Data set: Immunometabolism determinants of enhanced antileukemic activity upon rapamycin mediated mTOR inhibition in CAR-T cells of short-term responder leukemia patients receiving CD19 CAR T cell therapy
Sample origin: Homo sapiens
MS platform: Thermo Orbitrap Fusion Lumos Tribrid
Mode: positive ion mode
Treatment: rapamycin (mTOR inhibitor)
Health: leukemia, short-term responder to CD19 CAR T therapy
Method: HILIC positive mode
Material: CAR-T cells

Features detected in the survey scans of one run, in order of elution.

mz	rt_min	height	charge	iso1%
181.033	5.84	1.4e5	-	-
128.143	5.84	1.3e5	-	-
110.021	5.84	1.2e5	-	-
127.073	5.85	7.8e5	-	-
336.202	5.85	1.8e5	-	-
103.955	5.85	1.4e6	-	-
268.923	5.85	3.8e5	-	-
145.979	5.85	3.5e5	-	-
235.913	5.85	3.3e5	-	-
203.220	5.85	1.8e5	-	-
148.112	5.85	1.7e5	-	-
203.139	5.85	1.6e5	-	-
164.007	5.85	1.4e5	-	-
80.065	5.85	1.2e5	-	-
554.176	5.86	2.6e5	-	-
531.408	5.86	2.1e5	-	-
85.395	5.86	1.6e5	-	-
267.207	5.86	1.6e5	-	-
242.284	5.86	1.3e5	-	-
655.567	5.87	1.4e5	-	-
230.175	5.87	1.4e5	-	-
800.615	5.88	1.8e5	-	-
792.621	5.89	2.0e5	-	-
178.123	5.89	1.9e5	-	-
107.060	5.89	1.7e5	-	-
212.165	5.89	1.3e5	-	-
717.560	5.89	1.3e5	-	-
85.396	5.89	1.2e5	-	-
496.421	5.90	1.5e5	-	-
627.534	5.91	7.3e5	1	45
109.076	5.91	2.1e5	-	-
394.353	5.91	1.8e5	-	-
101.060	5.91	1.6e5	-	-
257.303	5.91	1.3e5	-	-
452.394	5.91	1.3e5	-	-
262.192	5.92	1.4e5	-	-
200.128	5.92	1.2e5	-	-
780.551	5.94	1.3e5	-	-
151.112	5.94	1.2e5	-	-
81.045	5.95	7.8e5	-	-
81.619	5.95	7.0e5	-	-
706.575	5.95	5.6e5	1	39
81.620	5.95	3.3e5	-	-
81.730	5.95	2.7e5	-	-
625.519	5.95	2.0e5	-	-
81.732	5.95	1.4e5	-	-
196.133	5.95	1.2e5	-	-
537.535	5.95	1.2e5	-	-
144.989	5.96	4.1e5	-	-
700.527	5.96	3.4e5	-	-
339.289	5.96	1.9e5	-	-
473.264	5.96	1.4e5	-	-
180.102	5.96	1.4e5	-	-
562.527	5.96	1.2e5	-	-
111.055	5.97	1.0e6	-	-
147.977	5.97	1.7e5	-	-
653.551	5.97	1.7e5	-	-
103.131	5.98	6.0e5	-	-
104.992	5.98	2.5e5	-	-
248.059	5.98	1.7e5	-	-
284.331	5.98	1.3e5	-	-
169.097	5.99	1.2e5	-	-
164.007	5.99	1.2e5	-	-
81.045	6.00	8.4e5	-	-
100.076	6.00	7.9e5	-	-
764.522	6.00	7.8e5	1	60
688.527	6.00	1.7e5	-	-
209.154	6.00	1.4e5	-	-
111.055	6.01	9.4e5	-	-
754.537	6.01	2.6e5	-	-
87.063	6.01	2.3e5	-	-
610.184	6.01	1.5e5	-	-
297.083	6.01	1.4e5	-	-
318.191	6.01	1.2e5	-	-
184.108	6.01	1.2e5	-	-
722.559	6.02	2.9e5	-	-
178.287	6.02	2.6e5	-	-
561.524	6.02	2.5e5	-	-
834.494	6.02	1.2e5	-	-
378.212	6.02	1.2e5	-	-
224.176	6.03	1.9e5	-	-
701.530	6.03	1.8e5	-	-
424.363	6.03	1.7e5	-	-
81.045	6.04	8.1e5	-	-
233.915	6.04	4.4e5	-	-
704.551	6.04	2.2e5	-	-
512.416	6.04	1.2e5	-	-
230.248	6.05	1.7e5	-	-
99.044	6.05	1.4e5	-	-
755.541	6.05	1.3e5	-	-
168.113	6.05	1.2e5	-	-
704.521	6.06	4.3e5	1	56
210.160	6.06	2.7e5	-	-
139.988	6.06	1.2e5	-	-
75.100	6.07	7.8e5	-	-
97.076	6.07	6.4e5	-	-
691.546	6.07	1.5e5	-	-
113.060	6.07	1.3e5	-	-
196.126	6.07	1.2e5	-	-
630.554	6.07	1.2e5	-	-
